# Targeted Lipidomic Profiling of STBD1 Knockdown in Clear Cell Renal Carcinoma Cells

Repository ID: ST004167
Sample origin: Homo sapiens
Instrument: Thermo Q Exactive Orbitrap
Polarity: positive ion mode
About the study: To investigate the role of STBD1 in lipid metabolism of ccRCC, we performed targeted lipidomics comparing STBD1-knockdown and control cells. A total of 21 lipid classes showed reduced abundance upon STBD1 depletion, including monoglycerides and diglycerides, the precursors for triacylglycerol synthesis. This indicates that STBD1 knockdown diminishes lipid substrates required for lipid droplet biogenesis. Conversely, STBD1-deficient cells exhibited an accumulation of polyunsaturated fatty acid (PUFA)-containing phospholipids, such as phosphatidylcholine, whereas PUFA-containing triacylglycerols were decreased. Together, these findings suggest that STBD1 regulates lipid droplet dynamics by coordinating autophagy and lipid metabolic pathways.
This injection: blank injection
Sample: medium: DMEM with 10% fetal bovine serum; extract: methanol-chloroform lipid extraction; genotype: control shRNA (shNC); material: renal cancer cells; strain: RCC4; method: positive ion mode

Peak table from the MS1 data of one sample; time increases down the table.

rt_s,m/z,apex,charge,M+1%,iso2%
823,675.554,2.2e4,-,-,-
823,687.444,1.7e4,-,-,-
824,663.533,2.9e5,1,42,14
824,1272.131,1.7e5,1,91,37
824,673.575,1.6e5,1,48,12
824,715.546,1.5e5,1,36,-
824,695.682,5.2e4,-,-,-
824,550.593,5.2e4,-,-,-
824,705.518,4.9e4,-,-,-
824,777.517,2.6e4,-,-,-
824,689.549,2.1e4,-,-,-
824,576.418,2.0e4,-,-,-
824,788.653,1.8e4,-,-,-
826,631.564,6.5e4,1,41,-
826,699.591,4.2e4,1,67,-
829,964.901,2.7e5,1,74,-
829,898.727,1.3e5,-,-,-
829,845.881,8.2e4,1,58,-
831,920.709,2.2e4,-,-,-
834,638.645,7.3e4,-,-,-
834,850.713,4.9e4,-,-,-
834,354.895,2.8e4,-,-,-
834,231.123,1.7e4,-,-,-
836,872.711,1.9e5,1,46,24
836,454.233,1.1e5,-,-,-
836,395.907,1.0e5,-,-,-
836,362.926,7.4e4,-,-,-
836,608.634,4.7e4,-,-,-
836,283.175,4.2e4,-,-,-
836,995.294,4.0e4,-,-,-
836,254.248,3.4e4,-,-,-
836,800.690,3.1e4,-,-,-
836,686.203,2.0e4,-,-,-
836,843.733,1.9e4,-,-,-
836,548.829,1.8e4,-,-,-
836,262.238,1.8e4,-,-,-
836,249.148,1.7e4,-,-,-
837,698.643,3.8e5,1,54,-
837,658.650,1.8e5,-,-,-
837,676.661,1.6e5,1,46,-
837,425.198,8.1e4,-,-,-
837,899.730,7.2e4,1,33,-
837,811.786,6.1e4,-,-,-
837,261.131,6.0e4,-,-,-
837,856.679,5.0e4,1,43,-
837,846.695,4.6e4,1,74,-
837,443.335,3.9e4,-,-,-
837,736.544,3.5e4,-,-,-
837,385.294,3.3e4,-,-,-
837,305.157,2.5e4,-,-,-
837,603.535,2.3e4,-,-,-
837,413.324,2.1e4,-,-,-
837,201.149,2.1e4,-,-,-
837,213.148,2.0e4,-,-,-
837,234.185,1.9e4,-,-,-
837,579.536,1.8e4,-,-,-
839,894.693,3.0e4,-,-,-
841,536.166,2.2e4,-,-,-
841,624.848,2.1e4,-,-,-
842,1323.269,3.7e5,-,-,-
842,862.711,3.3e5,1,54,18
842,694.682,1.6e5,-,-,-
842,840.730,1.5e5,1,45,17
842,737.750,1.3e5,1,63,-
842,740.615,1.0e5,-,-,-
842,656.632,9.3e4,1,56,-
842,708.698,8.9e4,-,-,-
842,730.586,8.2e4,-,-,-
842,791.811,6.5e4,-,-,-
842,822.718,6.3e4,-,-,-
842,685.551,4.1e4,-,-,-
842,492.885,3.1e4,-,-,-
842,253.180,2.3e4,-,-,-
842,566.889,2.1e4,-,-,-
842,503.320,1.9e4,-,-,-
842,237.148,1.8e4,-,-,-
842,523.473,1.8e4,-,-,-
842,257.211,1.7e4,-,-,-
844,751.766,2.4e5,1,51,-
844,852.646,1.5e5,1,46,13
844,874.628,1.0e5,1,52,-
844,942.615,3.0e4,-,-,-
844,369.299,2.2e4,-,-,-
844,290.211,2.1e4,-,-,-
844,1010.603,2.1e4,-,-,-
844,932.586,1.9e4,-,-,-
845,356.352,1.7e4,-,-,-
849,690.583,5.5e4,-,-,-
859,700.659,9.0e4,1,53,-
859,678.677,6.7e4,1,53,-
859,473.266,3.8e4,-,-,-
860,960.785,8.0e4,1,56,-
860,719.776,5.6e4,1,60,-
862,612.645,2.9e5,1,50,12
862,864.728,7.3e4,1,55,-
862,817.612,4.2e4,-,-,-
862,842.746,4.1e4,1,58,-
862,593.671,1.9e4,-,-,-
864,986.801,9.9e4,1,61,-
864,690.617,7.4e4,-,-,-
864,438.197,3.4e4,-,-,-
865,453.168,4.7e4,-,-,-
870,564.609,1.0e5,1,44,-
872,686.643,1.7e5,1,46,-
872,664.661,6.3e4,-,-,-
872,646.651,5.6e4,-,-,-
872,697.632,2.1e4,-,-,-
874,579.619,7.8e4,-,-,-
874,369.352,4.1e4,-,-,-
875,218.920,6.4e4,-,-,-
875,243.942,4.0e4,-,-,-
875,690.507,2.8e4,-,-,-
875,311.258,2.8e4,-,-,-
875,269.175,2.6e4,-,-,-
875,701.411,2.4e4,-,-,-
875,355.248,2.2e4,-,-,-
875,482.856,2.1e4,-,-,-
875,202.108,2.0e4,-,-,-
875,243.196,1.8e4,-,-,-
875,758.222,1.7e4,-,-,-
875,443.421,1.6e4,-,-,-
877,503.977,1.6e5,2,67,-
877,1053.301,1.2e5,-,-,-
877,440.217,6.7e4,-,-,-
877,1040.274,6.2e4,-,-,-
877,350.267,5.3e4,-,-,-
877,410.856,4.7e4,-,-,-
877,263.571,3.3e4,-,-,-
877,263.200,3.0e4,-,-,-
877,671.464,2.7e4,-,-,-
877,422.882,2.3e4,-,-,-
877,220.133,2.2e4,-,-,-
877,439.200,2.1e4,-,-,-
877,229.107,2.0e4,-,-,-
877,295.190,1.9e4,-,-,-
877,325.237,1.9e4,-,-,-
877,858.732,1.8e4,-,-,-
877,234.149,1.8e4,-,-,-
877,297.206,1.8e4,-,-,-
877,614.819,1.8e4,-,-,-
879,701.606,6.5e4,1,45,-
879,266.248,1.8e4,-,-,-
880,522.561,1.1e5,-,-,-
880,341.268,2.1e4,-,-,-
882,727.622,5.0e4,1,43,-
884,578.625,1.6e5,1,49,-
884,605.551,2.0e4,-,-,-
887,777.745,2.6e5,1,51,-
887,926.758,2.4e4,1,59,-
888,690.786,7.9e4,-,-,-
888,755.763,7.5e4,-,-,-
890,636.666,8.7e4,-,-,-
890,874.727,4.5e4,1,58,22
892,900.743,1.0e5,1,67,22
892,922.725,2.1e4,1,68,-
893,858.696,7.5e4,1,52,-
895,700.658,3.4e5,1,51,-
895,678.677,1.3e5,-,-,-
895,616.651,3.1e4,-,-,-
895,536.577,2.0e4,-,-,-
895,721.508,1.7e4,-,-,-
897,527.529,3.3e4,-,-,-
898,934.838,2.1e4,-,-,-
898,369.298,2.0e4,-,-,-
900,217.105,3.1e4,-,-,-
903,687.443,1.7e4,-,-,-
905,226.951,2.5e5,-,-,-
905,216.923,1.5e5,-,-,-
905,413.267,9.4e4,-,-,-
905,278.893,7.8e4,-,-,-
905,452.395,7.1e4,-,-,-
905,540.448,6.9e4,-,-,-
905,420.885,6.3e4,-,-,-
905,478.844,3.2e4,-,-,-
905,227.200,3.1e4,-,-,-
905,214.253,2.8e4,-,-,-
905,469.393,2.6e4,-,-,-
905,255.159,2.3e4,-,-,-
905,261.221,2.3e4,-,-,-
905,328.321,2.1e4,-,-,-
905,629.503,2.0e4,-,-,-
905,257.138,1.9e4,-,-,-
905,537.523,1.8e4,-,-,-
905,693.445,1.8e4,-,-,-
905,447.904,1.7e4,-,-,-
905,712.489,1.7e4,-,-,-
906,579.619,1.4e5,1,43,-
906,571.462,4.3e4,-,-,-
906,280.890,2.6e4,-,-,-
906,310.310,2.3e4,-,-,-
906,614.410,2.0e4,-,-,-
906,225.148,2.0e4,-,-,-
906,363.310,1.9e4,-,-,-
906,505.863,1.7e4,-,-,-
906,716.553,1.7e4,-,-,-
908,510.010,3.2e4,-,-,-
910,702.674,8.3e4,-,-,-
910,680.693,7.9e4,1,52,-
911,573.489,1.8e4,-,-,-
913,882.739,1.0e5,1,57,22
913,898.715,3.2e4,-,-,-
913,721.508,1.7e4,-,-,-
920,729.637,6.3e4,-,-,-
920,473.265,5.0e4,1,29,-
921,882.739,9.8e4,-,-,-
921,877.784,7.7e4,1,52,-
925,901.646,2.6e5,1,64,-
925,659.514,2.1e4,-,-,-
925,441.298,2.0e4,-,-,-
926,606.655,2.6e5,-,-,-
926,907.729,2.4e5,1,60,-
926,922.765,8.8e4,-,-,-
926,740.676,6.9e4,-,-,-
926,352.898,6.5e4,-,-,-
926,928.773,3.2e4,1,69,-
926,577.424,3.0e4,-,-,-
926,702.537,2.9e4,-,-,-
926,404.839,2.9e4,-,-,-
926,557.446,2.7e4,-,-,-
926,201.112,2.4e4,-,-,-
926,296.258,2.4e4,-,-,-
926,225.185,2.4e4,-,-,-
926,383.279,2.3e4,-,-,-
926,344.866,2.1e4,-,-,-
926,421.352,1.9e4,-,-,-
926,682.807,1.9e4,-,-,-
926,281.138,1.8e4,-,-,-
926,272.258,1.8e4,-,-,-
926,460.270,1.8e4,-,-,-
926,732.550,1.7e4,-,-,-
928,1243.362,2.7e5,1,119,-
928,766.692,6.9e4,-,-,-
928,771.647,6.8e4,1,58,-
928,1419.007,3.2e4,-,-,-
928,412.853,2.9e4,-,-,-
928,402.824,2.7e4,-,-,-
928,388.254,2.7e4,-,-,-
928,666.508,2.7e4,-,-,-
928,239.164,2.5e4,-,-,-
928,1445.941,2.1e4,-,-,-
928,369.264,2.1e4,-,-,-
928,722.528,2.0e4,-,-,-
928,251.237,2.0e4,-,-,-
928,425.366,1.8e4,-,-,-
930,902.757,3.3e4,1,57,-
930,1423.964,3.1e4,-,-,-
930,1401.980,2.9e4,1,100,-
930,325.274,1.8e4,-,-,-
931,718.817,2.0e5,1,60,-
931,1445.023,5.4e4,1,101,-
931,792.708,4.7e4,1,61,-
931,1471.959,3.6e4,1,86,-
933,797.663,5.7e4,1,42,-
933,1427.998,5.0e4,1,96,46
933,1449.977,4.8e4,1,99,-
933,868.740,2.7e4,-,-,-
933,519.531,2.4e4,-,-,-
933,1494.945,1.8e4,-,-,-
933,573.489,1.7e4,-,-,-
934,694.614,1.7e5,-,-,-
934,620.671,8.2e4,1,46,-
934,1471.038,3.8e4,1,118,-
934,716.549,2.4e4,-,-,-
936,728.619,3.1e5,1,44,-
936,723.663,1.3e5,1,49,-
936,744.593,8.9e4,1,42,-
936,367.336,5.4e4,-,-,-
936,1475.990,3.9e4,1,86,-
936,1455.016,3.1e4,-,-,-
936,1058.872,2.7e4,-,-,-
936,1497.971,2.6e4,1,79,-
936,1519.957,2.5e4,1,81,-
938,385.348,4.6e4,-,-,-
938,599.504,2.8e4,-,-,-
938,627.535,1.9e4,-,-,-
939,473.265,6.7e4,1,22,-
939,818.724,5.8e4,1,50,-
939,823.679,5.1e4,1,46,-
939,850.697,3.2e4,-,-,-
939,352.246,1.9e4,-,-,-
941,899.710,6.8e4,1,50,-
941,873.695,3.1e4,-,-,-
941,874.696,2.8e4,-,-,-
941,869.743,2.5e4,-,-,-
943,369.351,1.4e5,1,23,-
943,894.755,7.5e4,1,61,-
943,785.663,4.5e4,1,50,-
943,780.707,4.4e4,-,-,-
943,589.520,2.2e4,-,-,-
943,754.693,2.0e4,-,-,-
943,290.284,1.8e4,-,-,-
944,1317.381,2.4e5,1,123,-
944,920.770,6.2e4,1,72,-
944,925.726,5.3e4,1,51,-
944,400.828,2.9e4,-,-,-
944,310.310,2.0e4,-,-,-
944,437.876,1.9e4,-,-,-
944,555.591,1.8e4,-,-,-
944,207.138,1.8e4,-,-,-
944,517.336,1.8e4,-,-,-
944,231.122,1.7e4,-,-,-
944,296.230,1.7e4,-,-,-
946,239.225,6.1e4,-,-,-
946,801.853,4.1e4,-,-,-
946,806.724,4.0e4,1,67,-
946,432.238,3.2e4,-,-,-
946,811.678,3.0e4,-,-,-
946,432.281,1.8e4,-,-,-
946,211.169,1.8e4,-,-,-
947,951.741,5.1e4,1,55,-
947,600.469,5.1e4,-,-,-
947,208.891,2.1e4,-,-,-
947,258.098,2.1e4,-,-,-
947,300.253,2.1e4,-,-,-
949,575.504,1.5e5,1,36,-
949,1447.039,1.1e5,1,72,34
949,1451.994,9.3e4,1,90,-
949,946.786,5.6e4,1,66,-
949,972.802,4.6e4,1,72,-
949,977.758,4.4e4,-,-,-
949,1473.973,4.3e4,1,124,-
949,1495.958,3.8e4,1,91,-
949,1425.978,3.2e4,1,95,48
949,1403.997,2.7e4,1,74,-
949,1421.022,2.6e4,-,-,-
949,474.269,2.2e4,-,-,-
950,601.520,2.0e5,1,41,-
950,827.870,1.8e5,1,63,-
950,1473.053,9.0e4,1,83,-
950,1430.012,8.0e4,1,90,-
950,1456.027,7.5e4,1,105,-
950,1499.991,4.3e4,1,98,-
950,832.740,2.5e4,-,-,-
950,812.683,2.3e4,-,-,-
952,870.756,1.3e5,1,61,-
952,875.710,1.1e5,1,62,-
952,1478.010,8.9e4,1,77,-
952,844.740,6.3e4,1,44,-
952,849.695,4.7e4,-,-,-
952,1521.974,3.5e4,1,94,-
952,858.756,2.8e4,-,-,-
952,837.696,2.2e4,-,-,-
952,297.206,2.2e4,-,-,-
952,891.685,2.1e4,-,-,-
952,443.421,2.0e4,-,-,-
952,442.401,1.6e4,-,-,-
954,757.668,3.8e4,-,-,-
954,344.316,2.1e4,-,-,-
954,627.535,2.1e4,-,-,-
955,815.653,1.4e5,-,-,-
955,1070.894,9.5e4,1,84,-
955,584.474,5.2e4,-,-,-
955,878.817,4.7e4,-,-,-
955,1048.912,4.1e4,-,-,-
955,836.770,4.1e4,-,-,-
955,276.196,3.8e4,-,-,-
955,864.802,3.1e4,-,-,-
955,234.222,3.0e4,-,-,-
955,310.236,2.6e4,-,-,-
955,601.472,2.1e4,-,-,-
955,731.714,1.9e4,-,-,-
955,281.175,1.9e4,-,-,-
955,200.201,1.9e4,-,-,-
955,258.243,1.9e4,-,-,-
955,546.401,1.8e4,-,-,-
955,248.164,1.8e4,-,-,-
955,232.115,1.7e4,-,-,-
957,294.952,1.4e5,-,-,-
957,841.669,7.4e4,-,-,-
957,549.488,5.2e4,-,-,-
957,483.409,4.1e4,-,-,-
957,998.818,4.0e4,1,54,-
957,904.834,3.1e4,-,-,-
957,589.519,2.9e4,-,-,-
957,342.309,2.8e4,-,-,-
957,536.577,2.7e4,-,-,-
957,477.380,2.6e4,-,-,-
957,229.107,2.5e4,-,-,-
957,292.227,2.5e4,-,-,-
957,234.185,2.4e4,-,-,-
957,1461.054,2.3e4,1,78,-
957,343.248,2.3e4,-,-,-
957,1003.773,2.2e4,-,-,-
957,611.185,2.1e4,-,-,-
957,275.201,1.8e4,-,-,-
957,980.278,1.7e4,-,-,-
958,1377.385,4.0e5,1,127,-
958,896.771,2.8e5,1,55,-
958,1392.402,2.7e5,1,102,81
958,1391.402,1.7e5,-,-,-
958,901.726,1.7e5,1,71,-
958,614.484,8.0e4,-,-,-
958,269.247,5.2e4,-,-,-
958,862.786,4.1e4,-,-,-
958,381.298,3.7e4,-,-,-
958,263.237,3.6e4,-,-,-
958,262.180,3.3e4,-,-,-
958,628.500,3.2e4,-,-,-
958,239.200,3.2e4,-,-,-
958,304.300,2.9e4,-,-,-
